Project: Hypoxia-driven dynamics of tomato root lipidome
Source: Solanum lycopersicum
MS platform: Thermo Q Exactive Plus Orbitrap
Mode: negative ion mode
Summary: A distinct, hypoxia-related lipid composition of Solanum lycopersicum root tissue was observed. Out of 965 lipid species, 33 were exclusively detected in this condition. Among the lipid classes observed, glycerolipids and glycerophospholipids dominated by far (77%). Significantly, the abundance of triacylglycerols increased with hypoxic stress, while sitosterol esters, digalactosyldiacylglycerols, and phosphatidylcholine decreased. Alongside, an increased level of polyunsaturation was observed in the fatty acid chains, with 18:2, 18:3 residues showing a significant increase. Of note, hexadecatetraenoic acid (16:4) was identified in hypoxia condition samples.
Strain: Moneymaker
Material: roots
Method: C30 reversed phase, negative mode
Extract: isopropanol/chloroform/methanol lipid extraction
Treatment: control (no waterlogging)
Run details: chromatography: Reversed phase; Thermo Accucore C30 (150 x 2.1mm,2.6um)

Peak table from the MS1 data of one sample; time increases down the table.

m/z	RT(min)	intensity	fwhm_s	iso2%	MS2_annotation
113.925	18.58	6.7e5	4	-
113.925	18.62	6.8e5	5	-
133.922	18.70	5.5e5	10	-
100.932	18.75	3.2e6	17	-
113.925	18.75	6.9e5	8	-
134.893	18.75	6.2e5	26	-
796.587	18.93	1.7e6	11	14	PE 40:3, C45H84NO8P [M-H]-
113.925	18.97	7.2e5	9	-
212.910	19.00	2.9e6	152	-
100.932	19.01	3.4e6	8	-
113.925	19.01	8.3e5	3	-
133.922	19.09	6.2e5	32	-
113.925	19.12	7.4e5	11	-
784.587	19.18	1.3e6	10	13	PE 39:2, C44H84NO8P [M-H]-
134.893	19.21	6.2e5	9	-
750.587	19.26	1.4e6	10	-
682.599	19.28	1.8e6	10	11
796.577	19.28	1.1e6	11	20
751.590	19.29	7.1e5	10	-
888.679	19.31	1.2e6	17	18	C49H94NO12-
113.925	19.31	7.2e5	11	-
134.893	19.34	7.0e5	12	-
115.919	19.40	1.6e7	237	-
116.927	19.40	8.9e6	28	-
100.932	19.40	3.4e6	20	-
159.975	19.40	2.1e6	236	-
113.925	19.40	8.1e5	19	-
158.974	19.41	1.8e7	252	3
117.935	19.41	1.2e6	104	-
156.980	19.45	1.0e6	238	-
100.932	19.57	3.1e6	9	-
856.608	19.65	6.2e5	13	15	C47H88NO10P [M-H]-
112.984	19.67	2.7e7	483	-
886.655	19.73	1.4e6	11	18	PC 40:2, C48H92NO8P [M+HCOO]-
100.932	19.88	3.2e6	9	-
116.927	19.91	8.5e6	24	-
116.920	19.91	1.8e6	29	-
117.927	19.91	1.0e6	30	-
113.925	19.91	7.3e5	9	-
133.922	19.91	6.3e5	11	-
144.922	19.93	1.2e7	29	-
100.932	19.93	3.7e6	4	-
258.901	19.99	1.2e6	23	-
133.922	19.99	5.9e5	18	-
810.602	20.04	9.3e5	10	14	PE 41:3, C46H86NO8P [M-H]-
158.974	20.15	1.7e7	69	-
134.893	20.15	5.6e5	6	-
870.668	20.19	7.7e5	10	-	C49H92NO11-
798.602	20.32	4.9e6	10	13	PE 40:2, C45H86NO8P [M-H]-
113.925	20.40	5.4e5	5	-
696.615	20.44	1.1e6	9	11
764.603	20.46	7.8e5	9	12
810.593	20.46	6.4e5	9	19
113.925	20.48	6.7e5	5	-
134.893	20.50	5.7e5	15	-
212.910	20.51	2.7e6	29	-
145.922	20.51	1.4e6	31	-
258.901	20.51	1.2e6	22	-
113.925	20.56	7.1e5	6	-
100.932	20.57	3.3e6	14	-
100.932	20.61	3.2e6	5	-
113.925	20.70	6.7e5	11	-
840.603	20.70	6.5e5	11	-
794.613	20.70	6.2e5	11	-
726.626	20.73	1.0e6	10	12	C43H84NO7-
870.623	20.74	7.8e5	13	-	C48H90NO10P [M-H]-
113.988	20.83	6.0e5	35	-
900.670	20.83	5.5e5	9	21	PC 41:2, C49H94NO8P [M+HCOO]-
881.652	20.94	6.6e5	10	20
145.049	21.07	6.6e5	5	-
187.097	21.07	5.8e5	7	-
100.932	21.12	2.5e6	13	-
824.618	21.17	1.8e6	10	15	PE 42:3, C47H88NO8P [M-H]-
117.935	21.26	1.1e6	21	-
258.901	21.26	1.0e6	17	-
113.925	21.26	6.7e5	19	-
226.978	21.28	8.1e5	20	-
133.922	21.28	5.4e5	11	-
843.636	21.39	5.4e5	9	16
812.618	21.40	2.9e6	11	14	PE 41:2, C46H88NO8P [M-H]-
134.893	21.58	6.3e5	3	-
100.932	21.59	3.5e6	11	-
117.935	21.59	1.0e6	25	-
116.927	21.60	8.3e6	26	-
778.618	21.60	2.1e6	7	12
824.608	21.60	1.4e6	9	22
113.925	21.60	6.8e5	15	-
710.631	21.61	4.5e6	9	12	C43H84NO6-
149.936	21.65	5.4e5	28	-
212.910	21.79	2.4e6	25	-
226.978	21.79	9.2e5	23	-
258.901	21.79	9.2e5	24	-
113.925	21.80	7.1e5	13	-
914.686	21.95	1.3e6	11	-	PC 42:2, C50H96NO8P [M+HCOO]-
113.925	22.12	6.5e5	12	-
142.928	22.19	5.9e5	18	-
113.925	22.21	7.6e5	12	-
115.919	22.22	1.7e7	18	7
158.974	22.22	1.6e7	21	-
144.922	22.22	1.3e7	18	2
